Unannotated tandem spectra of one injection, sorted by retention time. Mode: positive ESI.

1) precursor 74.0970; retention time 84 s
56.050:27.25%, 57.034:9.99%, 57.071:1.98%, 58.066:1.94%, 59.073:1.26%,
74.097:100.00%

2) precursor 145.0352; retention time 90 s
62.930:41.65%, 78.998:5.88%, 84.960:10.77%, 97.008:12.32%, 99.044:3.07%,
103.956:15.87%, 104.009:3.43%, 121.966:100.00%, 122.019:83.94%

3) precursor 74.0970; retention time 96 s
56.050:34.25%, 57.034:10.82%, 57.071:2.32%, 58.066:1.50%, 59.074:1.04%,
74.097:100.00%

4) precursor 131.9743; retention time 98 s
60.987:3.55%, 78.997:5.85%, 80.993:5.32%, 86.097:10.40%, 90.904:5.14%,
97.008:13.23%, 99.004:60.84%, 104.009:3.90%, 122.019:100.00%

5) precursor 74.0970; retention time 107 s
56.050:29.32%, 57.034:10.01%, 57.071:1.63%, 58.066:1.49%, 59.074:1.36%,
74.097:100.00%

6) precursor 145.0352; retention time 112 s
62.930:41.65%, 78.997:3.84%, 84.960:6.63%, 97.008:7.56%, 103.956:14.69%,
121.966:100.00%, 122.019:54.39%

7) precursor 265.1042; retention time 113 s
57.071:10.36%, 58.906:5.26%, 69.071:5.75%, 89.978:5.22%, 95.086:5.11%,
95.906:5.08%, 105.070:5.55%, 107.086:7.19%, 121.101:6.85%, 123.117:5.45%,
135.003:12.42%, 180.064:5.02%, 201.922:7.75%, 237.821:5.66%, 247.241:5.90%,
254.912:7.48%, 265.104:100.00%

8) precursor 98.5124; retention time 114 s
56.965:47.92%, 70.066:4.50%, 71.050:11.72%, 72.938:13.24%, 77.999:15.94%,
87.004:100.00%, 90.948:9.58%, 96.010:10.13%

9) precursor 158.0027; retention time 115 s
74.024:4.37%, 78.997:26.49%, 97.008:74.32%, 106.992:68.31%, 111.969:6.57%,
112.076:4.65%, 113.060:3.17%, 125.003:100.00%

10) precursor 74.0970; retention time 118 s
56.050:23.82%, 57.034:8.94%, 57.070:1.84%, 58.066:1.99%, 59.074:1.22%,
74.097:100.00%

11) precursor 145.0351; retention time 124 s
62.930:44.41%, 103.956:17.88%, 121.966:100.00%, 122.019:12.54%

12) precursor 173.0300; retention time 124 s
55.935:4.81%, 72.938:3.02%, 80.993:4.59%, 90.904:15.44%, 97.008:4.88%,
99.004:31.86%, 104.009:5.21%, 105.935:3.54%, 122.019:100.00%, 128.951:7.40%,
131.930:9.56%, 132.004:38.53%, 146.961:3.21%, 149.940:15.16%, 149.961:4.90%,
150.014:88.82%

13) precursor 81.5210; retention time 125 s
53.039:3.00%, 56.965:100.00%, 79.018:3.85%, 79.055:9.90%

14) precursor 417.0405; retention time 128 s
56.966:13.89%, 70.104:8.13%, 133.017:8.82%, 191.059:3.02%, 231.006:100.00%

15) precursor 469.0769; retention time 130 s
242.999:3.42%, 261.010:48.24%, 279.020:100.00%, 297.031:5.49%, 349.077:23.08%,
367.087:8.01%, 429.034:10.52%, 447.044:20.29%

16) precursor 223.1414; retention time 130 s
158.970:6.24%, 174.985:5.03%, 176.980:100.00%, 181.986:9.32%, 194.991:13.23%,
199.996:73.39%, 223.142:58.11%

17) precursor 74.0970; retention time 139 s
56.050:19.13%, 57.034:7.87%, 57.071:1.82%, 69.593:2.41%, 74.097:100.00%

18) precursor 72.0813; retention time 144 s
53.039:2.20%, 55.055:59.13%, 56.050:1.82%, 57.058:20.91%, 72.081:100.00%

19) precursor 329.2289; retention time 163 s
81.070:0.83%, 89.060:4.39%, 91.054:0.98%, 95.086:0.93%, 98.984:26.95%,
133.086:1.30%, 174.991:1.25%, 208.884:2.28%, 268.263:11.74%, 329.229:100.00%

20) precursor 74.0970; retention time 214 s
56.050:10.05%, 57.034:1.42%, 57.045:0.50%, 57.071:1.12%, 58.066:1.45%,
59.074:1.10%, 74.097:100.00%

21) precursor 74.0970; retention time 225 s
56.050:10.13%, 57.034:1.23%, 57.045:0.65%, 57.071:0.91%, 58.066:1.49%,
59.074:1.23%, 69.960:0.68%, 74.097:100.00%

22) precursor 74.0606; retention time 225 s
56.050:13.06%, 57.034:1.40%, 57.045:0.61%, 57.070:1.12%, 58.066:1.46%,
59.074:1.26%, 74.061:100.00%

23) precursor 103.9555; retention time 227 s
60.081:10.93%, 62.930:100.00%

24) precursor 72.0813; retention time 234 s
54.035:0.63%, 55.019:2.48%, 55.055:18.86%, 56.050:1.55%, 57.058:7.67%,
72.081:100.00%

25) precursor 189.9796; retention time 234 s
62.930:13.20%, 64.928:4.50%, 103.956:18.15%, 107.970:3.76%, 108.056:5.83%,
121.966:100.00%, 122.071:3.68%, 123.964:9.45%, 125.980:11.20%, 144.982:44.17%,
148.086:7.51%, 148.996:19.04%, 149.013:3.69%, 149.082:15.19%, 167.006:19.02%,
167.023:4.06%, 173.082:8.81%, 177.003:4.97%

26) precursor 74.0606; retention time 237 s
56.050:14.09%, 57.034:1.49%, 57.045:0.78%, 57.070:1.22%, 58.066:1.61%,
59.074:1.48%, 74.061:100.00%

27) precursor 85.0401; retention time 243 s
56.050:7.08%, 57.045:9.42%, 58.066:52.11%, 68.050:71.62%, 85.040:100.00%

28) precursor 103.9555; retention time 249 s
60.081:10.85%, 62.930:100.00%

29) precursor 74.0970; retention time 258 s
56.050:13.31%, 57.034:1.27%, 57.071:0.85%, 58.066:1.36%, 59.074:0.93%,
74.097:100.00%

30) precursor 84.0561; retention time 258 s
56.050:65.53%, 57.054:100.00%, 84.056:71.58%

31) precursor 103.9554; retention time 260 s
58.066:6.40%, 60.081:20.15%, 62.930:100.00%

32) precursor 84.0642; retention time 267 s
56.050:62.74%, 57.054:100.00%, 67.030:3.07%, 67.055:3.98%, 84.064:72.80%

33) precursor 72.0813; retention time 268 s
53.039:0.80%, 54.035:1.71%, 55.019:3.28%, 55.055:19.59%, 56.050:1.35%,
57.058:8.03%, 70.066:0.94%, 72.081:100.00%

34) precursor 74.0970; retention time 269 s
56.050:14.39%, 57.034:1.28%, 57.071:0.79%, 58.066:1.12%, 59.074:0.89%,
74.097:100.00%

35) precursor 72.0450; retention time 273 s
53.039:3.66%, 54.035:9.03%, 55.019:14.54%, 55.055:100.00%, 56.050:10.03%,
57.058:43.14%, 70.066:4.83%, 72.045:82.08%

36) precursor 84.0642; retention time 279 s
56.050:64.11%, 57.054:100.00%, 67.030:3.84%, 67.055:3.02%, 84.064:87.45%

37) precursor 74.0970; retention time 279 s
56.050:15.04%, 57.034:1.08%, 57.071:0.73%, 58.066:1.03%, 59.074:0.87%,
74.097:100.00%

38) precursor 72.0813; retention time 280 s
53.039:0.74%, 54.034:1.54%, 55.019:3.38%, 55.055:19.63%, 56.050:1.63%,
57.058:8.39%, 70.066:1.13%, 72.081:100.00%

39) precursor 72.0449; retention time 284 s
53.039:3.15%, 54.035:9.99%, 55.019:16.19%, 55.055:84.85%, 56.050:7.43%,
57.058:35.77%, 70.066:6.15%, 72.045:100.00%

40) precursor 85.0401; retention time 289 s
56.050:6.52%, 57.045:14.17%, 58.066:42.15%, 68.050:68.40%, 85.040:100.00%

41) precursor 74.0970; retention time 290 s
56.050:17.07%, 57.034:1.09%, 57.045:0.57%, 57.070:0.84%, 58.066:1.34%,
59.074:1.10%, 74.097:100.00%

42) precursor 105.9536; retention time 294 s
64.928:100.00%, 65.022:4.26%, 79.030:7.72%

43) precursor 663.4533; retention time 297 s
57.071:39.14%, 91.055:4.99%, 147.117:4.81%, 251.046:14.58%, 327.077:100.00%,
383.140:64.70%, 439.202:68.85%, 495.265:55.71%, 551.328:64.40%, 607.390:49.29%,
663.453:13.31%

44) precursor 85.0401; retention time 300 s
56.050:8.78%, 57.045:12.65%, 58.066:49.89%, 68.050:71.69%, 85.040:100.00%

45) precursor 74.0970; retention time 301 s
56.050:18.57%, 57.034:1.14%, 57.045:0.61%, 58.066:1.79%, 59.074:1.43%,
74.097:100.00%

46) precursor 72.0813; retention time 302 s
53.039:1.10%, 54.035:2.13%, 55.019:3.47%, 55.055:20.26%, 56.050:1.53%,
57.058:9.17%, 70.066:1.26%, 72.081:100.00%

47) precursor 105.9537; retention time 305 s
64.928:100.00%, 79.029:7.82%

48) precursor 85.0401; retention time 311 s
56.050:3.77%, 57.045:13.06%, 58.066:51.17%, 68.050:86.88%, 85.040:100.00%

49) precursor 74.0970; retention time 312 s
56.050:17.16%, 57.034:1.24%, 58.066:1.32%, 59.074:1.12%, 74.097:100.00%

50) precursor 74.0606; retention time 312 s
56.050:23.96%, 57.034:1.57%, 57.071:0.73%, 58.066:1.84%, 59.074:1.27%,
74.061:100.00%

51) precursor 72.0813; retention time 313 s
53.039:0.73%, 54.035:1.77%, 55.019:3.45%, 55.055:19.71%, 56.050:1.64%,
57.058:8.80%, 70.066:1.14%, 72.081:100.00%

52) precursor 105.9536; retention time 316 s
64.928:100.00%, 79.029:6.60%

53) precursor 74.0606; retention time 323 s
56.050:22.65%, 57.034:1.43%, 57.070:1.19%, 58.066:2.40%, 59.073:1.53%,
74.061:100.00%

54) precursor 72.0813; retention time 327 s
53.039:0.79%, 54.035:1.84%, 55.019:3.08%, 55.055:19.15%, 56.050:1.17%,
57.058:7.90%, 70.066:1.18%, 72.081:100.00%

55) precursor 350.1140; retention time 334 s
62.930:3.74%, 121.966:9.38%, 138.993:3.57%, 144.982:5.15%, 186.993:10.99%,
204.019:3.87%, 210.008:9.56%, 211.004:3.74%, 227.035:10.70%, 228.019:12.81%,
229.014:14.53%, 251.035:7.61%, 252.030:3.17%, 268.061:100.00%, 309.088:42.75%,
350.114:11.82%

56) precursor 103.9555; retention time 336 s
58.066:12.62%, 60.081:70.23%, 62.930:100.00%

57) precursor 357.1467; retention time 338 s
51.941:4.14%, 57.935:3.83%, 74.938:22.28%, 92.948:2.51%, 115.964:51.46%,
133.975:9.11%, 156.990:10.42%, 218.868:3.65%, 219.868:3.52%, 220.866:11.95%,
220.886:2.36%, 260.861:3.06%, 310.810:2.54%, 310.900:25.05%, 333.824:10.30%,
333.917:4.50%, 339.103:8.48%, 357.146:100.00%

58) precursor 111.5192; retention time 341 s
79.997:3.02%, 88.005:100.00%, 89.002:55.96%, 97.010:55.42%, 98.008:29.15%,
100.014:7.39%

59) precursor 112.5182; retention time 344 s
71.941:3.23%, 79.997:4.33%, 89.002:100.00%, 90.001:23.50%, 98.008:50.59%,
99.006:11.43%, 101.011:5.55%

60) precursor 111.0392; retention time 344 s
78.999:4.55%, 88.005:100.00%, 97.010:56.88%, 106.015:3.89%

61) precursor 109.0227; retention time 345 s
70.942:4.04%, 71.941:6.49%, 74.998:11.46%, 77.002:12.32%, 86.007:100.00%,
95.012:10.82%, 98.014:22.06%

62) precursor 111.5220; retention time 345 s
78.999:4.60%, 88.005:100.00%, 89.002:48.22%, 97.010:49.07%, 98.007:27.98%,
100.014:3.06%

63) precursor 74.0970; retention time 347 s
56.050:17.93%, 57.034:3.42%, 57.045:0.67%, 57.070:1.32%, 74.097:100.00%

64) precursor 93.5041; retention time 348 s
62.024:10.55%, 71.030:100.00%, 80.035:19.75%, 91.001:20.91%

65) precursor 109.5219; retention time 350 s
72.938:5.95%, 77.999:12.77%, 87.004:100.00%, 96.009:10.96%

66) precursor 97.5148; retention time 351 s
56.943:11.66%, 56.965:100.00%, 72.938:11.63%

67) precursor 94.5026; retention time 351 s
62.024:9.86%, 71.030:100.00%, 72.028:21.31%, 80.035:24.90%, 83.038:11.13%,
92.000:4.70%

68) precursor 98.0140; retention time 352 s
50.015:3.85%, 51.963:3.83%, 56.943:4.81%, 56.965:100.00%, 72.938:8.36%

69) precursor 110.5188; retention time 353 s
72.938:3.38%, 77.999:11.20%, 87.004:100.00%, 88.005:58.54%, 96.010:11.70%,
97.010:38.60%, 99.014:3.00%

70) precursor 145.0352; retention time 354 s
62.930:43.90%, 103.956:17.31%, 121.966:100.00%, 122.019:10.43%

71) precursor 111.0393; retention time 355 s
78.999:3.55%, 87.004:3.91%, 88.005:100.00%, 97.010:49.27%, 106.015:3.41%

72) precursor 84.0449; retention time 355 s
56.050:21.17%, 84.045:100.00%

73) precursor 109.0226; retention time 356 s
67.925:5.00%, 70.942:5.19%, 74.998:6.49%, 77.002:10.66%, 86.007:100.00%,
95.012:8.41%, 98.014:8.64%

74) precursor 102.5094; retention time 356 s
56.965:100.00%, 70.013:10.40%, 79.018:41.72%, 88.024:19.97%

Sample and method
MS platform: q-exactive plus
Run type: blank
Study: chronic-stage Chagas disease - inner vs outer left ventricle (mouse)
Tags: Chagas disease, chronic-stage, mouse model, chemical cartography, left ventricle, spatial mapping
